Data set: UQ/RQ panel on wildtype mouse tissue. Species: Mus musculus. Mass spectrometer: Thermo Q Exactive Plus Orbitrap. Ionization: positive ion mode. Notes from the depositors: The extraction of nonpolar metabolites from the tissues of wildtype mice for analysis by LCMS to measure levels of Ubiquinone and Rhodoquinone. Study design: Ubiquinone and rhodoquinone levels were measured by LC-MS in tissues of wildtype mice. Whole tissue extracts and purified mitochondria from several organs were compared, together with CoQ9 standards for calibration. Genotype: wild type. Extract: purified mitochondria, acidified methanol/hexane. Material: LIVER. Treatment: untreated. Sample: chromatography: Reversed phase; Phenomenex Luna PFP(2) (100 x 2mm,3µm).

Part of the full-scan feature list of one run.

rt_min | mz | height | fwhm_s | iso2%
10.75 | 822.584 | 2.2e4 | 1 | -
10.75 | 908.496 | 2.3e4 | 5 | -
10.76 | 879.586 | 2.0e4 | 2 | -
10.76 | 779.557 | 2.1e4 | 9 | -
10.76 | 856.571 | 2.3e4 | 2 | -
10.77 | 874.490 | 2.2e4 | 3 | -
10.77 | 866.499 | 2.2e4 | 3 | -
10.77 | 789.503 | 3.3e4 | 2 | -
10.77 | 912.556 | 1.8e4 | 1 | -
10.78 | 774.598 | 3.1e4 | 36 | -
10.80 | 763.505 | 2.1e4 | 2 | -
10.80 | 881.501 | 2.7e4 | 7 | -
10.81 | 929.776 | 2.1e4 | 4 | -
10.81 | 856.573 | 2.7e4 | 2 | -
10.81 | 789.503 | 2.9e4 | 1 | -
10.81 | 822.612 | 2.3e4 | 4 | -
10.82 | 879.576 | 1.8e4 | 3 | -
10.82 | 832.263 | 2.2e4 | 9 | -
10.82 | 900.543 | 1.8e4 | 3 | -
10.83 | 789.634 | 1.9e4 | 4 | -
10.83 | 866.485 | 2.1e4 | 1 | -
10.83 | 929.764 | 2.0e4 | 2 | -
10.83 | 779.566 | 1.8e4 | 1 | -
10.84 | 831.581 | 2.9e4 | 2 | -
10.84 | 907.523 | 2.5e4 | 2 | -
10.84 | 874.504 | 1.9e4 | 2 | -
10.84 | 844.531 | 1.7e4 | 8 | -
10.86 | 863.560 | 2.1e4 | 10 | -
10.87 | 928.760 | 3.2e4 | 1 | -
10.87 | 856.572 | 2.5e4 | 1 | -
10.87 | 822.615 | 2.4e4 | 1 | -
10.87 | 852.567 | 1.8e4 | 2 | -
10.87 | 788.622 | 5.3e4 | 36 | -
10.88 | 883.512 | 3.2e4 | 18 | -
10.88 | 789.523 | 2.7e4 | 15 | -
10.88 | 730.568 | 2.2e4 | 11 | -
10.88 | 856.574 | 2.1e4 | 3 | -
10.88 | 929.760 | 1.9e4 | 2 | -
10.89 | 900.545 | 1.7e4 | 2 | -
10.90 | 752.555 | 2.5e4 | 5 | -
10.90 | 863.556 | 2.0e4 | 3 | -
10.91 | 822.588 | 1.8e4 | 2 | -
10.92 | 881.492 | 2.1e4 | 1 | -
10.92 | 749.531 | 2.3e4 | 3 | -
10.93 | 881.506 | 2.3e4 | 5 | -
10.93 | 934.523 | 1.7e4 | 25 | -
10.94 | 912.570 | 2.5e4 | 11 | -
10.94 | 850.495 | 1.9e4 | 1 | -
10.94 | 856.600 | 2.3e4 | 5 | -
10.95 | 928.772 | 3.2e4 | 2 | -
10.95 | 890.576 | 2.7e4 | 1 | -
10.95 | 821.589 | 2.6e4 | 6 | -
10.95 | 822.613 | 2.2e4 | 5 | -
10.96 | 929.767 | 2.3e4 | 9 | -
10.96 | 874.470 | 2.2e4 | 2 | -
10.97 | 748.536 | 4.6e4 | 4 | -
10.97 | 858.514 | 3.7e4 | 2 | -
10.97 | 866.460 | 2.0e4 | 2 | -
10.97 | 868.471 | 1.9e4 | 4 | -
10.97 | 862.527 | 2.5e4 | 1 | -
10.98 | 908.488 | 4.1e4 | 15 | -
10.98 | 934.525 | 1.7e4 | 1 | -
10.98 | 749.530 | 1.9e4 | 2 | -
10.98 | 822.589 | 1.8e4 | 1 | -
10.98 | 898.469 | 1.8e4 | 2 | -
10.99 | 884.505 | 4.3e4 | 14 | -
10.99 | 946.492 | 3.0e4 | 10 | -
10.99 | 822.438 | 2.8e4 | 6 | -
10.99 | 926.512 | 2.6e4 | 4 | -
10.99 | 824.450 | 2.4e4 | 2 | -
10.99 | 820.449 | 1.8e4 | 9 | -
10.99 | 861.531 | 2.9e4 | 2 | -
11.00 | 892.452 | 2.5e4 | 6 | -
11.00 | 752.557 | 2.3e4 | 1 | -
11.00 | 947.491 | 2.3e4 | 10 | -
11.00 | 867.503 | 2.0e4 | 3 | -
11.01 | 893.457 | 1.8e4 | 1 | -
11.01 | 824.464 | 2.1e4 | 5 | -
11.02 | 929.777 | 2.3e4 | 13 | -
11.02 | 912.557 | 2.3e4 | 1 | -
11.02 | 863.544 | 1.9e4 | 2 | -
11.03 | 759.220 | 2.3e4 | 81 | -
11.03 | 912.540 | 2.6e4 | 2 | -
11.03 | 881.509 | 2.5e4 | 2 | -
11.03 | 874.475 | 2.4e4 | 3 | -
11.03 | 832.262 | 2.2e4 | 21 | -
11.03 | 898.484 | 1.7e4 | 3 | -
11.05 | 862.551 | 2.0e4 | 1 | -
11.05 | 899.490 | 1.7e4 | 10 | -
11.06 | 929.759 | 1.8e4 | 1 | -
11.06 | 749.534 | 2.1e4 | 4 | -
11.06 | 822.589 | 1.8e4 | 1 | -
11.06 | 912.555 | 2.2e4 | 3 | -
11.07 | 788.619 | 4.6e4 | 2 | -
11.07 | 862.535 | 2.1e4 | 3 | -
11.07 | 875.488 | 1.7e4 | 1 | -
11.08 | 748.541 | 3.8e4 | 4 | -
11.09 | 890.599 | 3.7e4 | 10 | -
11.09 | 867.513 | 2.0e4 | 3 | -
11.09 | 874.485 | 3.1e4 | 11 | -
11.09 | 754.571 | 2.4e4 | 1 | -
11.10 | 749.528 | 2.0e4 | 3 | -
11.10 | 867.526 | 2.0e4 | 2 | -
11.10 | 928.771 | 3.4e4 | 11 | -
11.10 | 754.561 | 2.7e4 | 3 | -
11.11 | 748.537 | 3.9e4 | 2 | -
11.11 | 890.564 | 3.5e4 | 5 | -
11.12 | 908.494 | 2.6e4 | 4 | -
11.12 | 868.523 | 1.8e4 | 2 | -
11.12 | 874.495 | 3.2e4 | 1 | -
11.12 | 927.513 | 2.6e4 | 15 | -
11.12 | 912.564 | 2.3e4 | 4 | -
11.13 | 789.629 | 2.0e4 | 29 | -
11.13 | 861.529 | 3.4e4 | 26 | -
11.13 | 867.513 | 2.0e4 | 2 | -
11.14 | 813.676 | 1.9e4 | 13 | -
11.15 | 862.546 | 2.4e4 | 18 | -
11.15 | 850.484 | 2.5e4 | 6 | -
11.15 | 749.527 | 2.0e4 | 3 | -
11.15 | 866.519 | 3.5e4 | 10 | -
11.16 | 863.561 | 1.9e4 | 5 | -
11.17 | 927.520 | 2.8e4 | 8 | -
11.17 | 880.586 | 1.9e4 | 10 | -
11.18 | 929.761 | 1.9e4 | 3 | -
11.19 | 795.574 | 2.1e4 | 21 | -
11.19 | 867.503 | 1.8e4 | 2 | -
11.20 | 850.481 | 2.2e4 | 1 | -
11.21 | 890.569 | 3.3e4 | 1 | -
11.21 | 928.774 | 3.2e4 | 3 | -
11.21 | 881.497 | 2.4e4 | 16 | -
11.21 | 931.523 | 2.2e4 | 10 | -
11.21 | 867.512 | 2.0e4 | 8 | -
11.21 | 900.543 | 1.7e4 | 11 | -
11.21 | 890.597 | 3.9e4 | 4 | -
11.22 | 730.566 | 2.1e4 | 20 | -
11.22 | 856.575 | 2.3e4 | 12 | -
11.22 | 897.491 | 1.7e4 | 24 | -
11.23 | 816.553 | 1.8e4 | 8 | -
11.23 | 855.566 | 1.8e4 | 20 | -
11.24 | 748.545 | 3.3e4 | 2 | -
11.24 | 866.507 | 2.4e4 | 1 | -
11.24 | 860.502 | 3.4e4 | 6 | -
11.24 | 749.539 | 1.8e4 | 9 | -
11.25 | 856.602 | 2.2e4 | 2 | -
11.25 | 866.520 | 2.8e4 | 2 | -
11.25 | 850.493 | 2.2e4 | 4 | -
11.25 | 908.494 | 2.7e4 | 5 | -
11.25 | 879.574 | 1.7e4 | 21 | -
11.26 | 863.565 | 1.9e4 | 5 | -
11.26 | 748.564 | 3.3e4 | 2 | -
11.27 | 866.508 | 2.6e4 | 2 | -
11.27 | 890.571 | 3.0e4 | 1 | -
11.27 | 874.480 | 2.4e4 | 5 | -
11.28 | 927.510 | 1.9e4 | 1 | -
11.29 | 850.479 | 2.2e4 | 1 | -
11.29 | 763.598 | 1.8e4 | 12 | -
11.29 | 856.601 | 2.4e4 | 2 | -
11.30 | 884.517 | 3.1e4 | 22 | -
11.30 | 763.611 | 1.7e4 | 1 | -
11.31 | 880.586 | 1.8e4 | 9 | -
11.31 | 748.561 | 3.2e4 | 1 | -
11.31 | 856.575 | 2.2e4 | 5 | -
11.32 | 821.588 | 2.3e4 | 1 | -
11.32 | 730.570 | 1.9e4 | 4 | -
11.33 | 763.614 | 2.2e4 | 1 | -
11.33 | 912.572 | 2.3e4 | 16 | -
11.33 | 874.490 | 2.3e4 | 6 | -
11.33 | 929.760 | 2.1e4 | 2 | -
11.34 | 860.503 | 3.7e4 | 5 | -
11.34 | 818.577 | 2.1e4 | 4 | -
11.35 | 789.647 | 2.0e4 | 3 | -
11.35 | 763.609 | 1.8e4 | 1 | -
11.37 | 748.562 | 3.8e4 | 5 | -
11.37 | 856.600 | 2.5e4 | 1 | -
11.37 | 850.480 | 2.4e4 | 4 | -
11.37 | 931.524 | 2.5e4 | 10 | -
11.38 | 863.559 | 1.9e4 | 6 | -
11.39 | 840.558 | 1.7e4 | 9 | -
11.41 | 832.261 | 2.2e4 | 12 | -
11.41 | 856.574 | 2.2e4 | 3 | -
11.42 | 813.675 | 1.9e4 | 4 | -
11.44 | 912.560 | 2.4e4 | 5 | -
11.44 | 912.573 | 2.0e4 | 3 | -
11.44 | 863.569 | 1.9e4 | 2 | -
11.44 | 789.625 | 1.9e4 | 2 | -
11.44 | 866.480 | 2.3e4 | 1 | -
11.45 | 856.599 | 2.6e4 | 3 | -
11.45 | 789.647 | 2.0e4 | 2 | -
11.45 | 931.534 | 1.8e4 | 1 | -
11.46 | 763.596 | 2.0e4 | 2 | -
11.46 | 929.777 | 2.1e4 | 6 | -
11.46 | 881.511 | 2.0e4 | 3 | -
11.47 | 866.487 | 2.4e4 | 1 | -
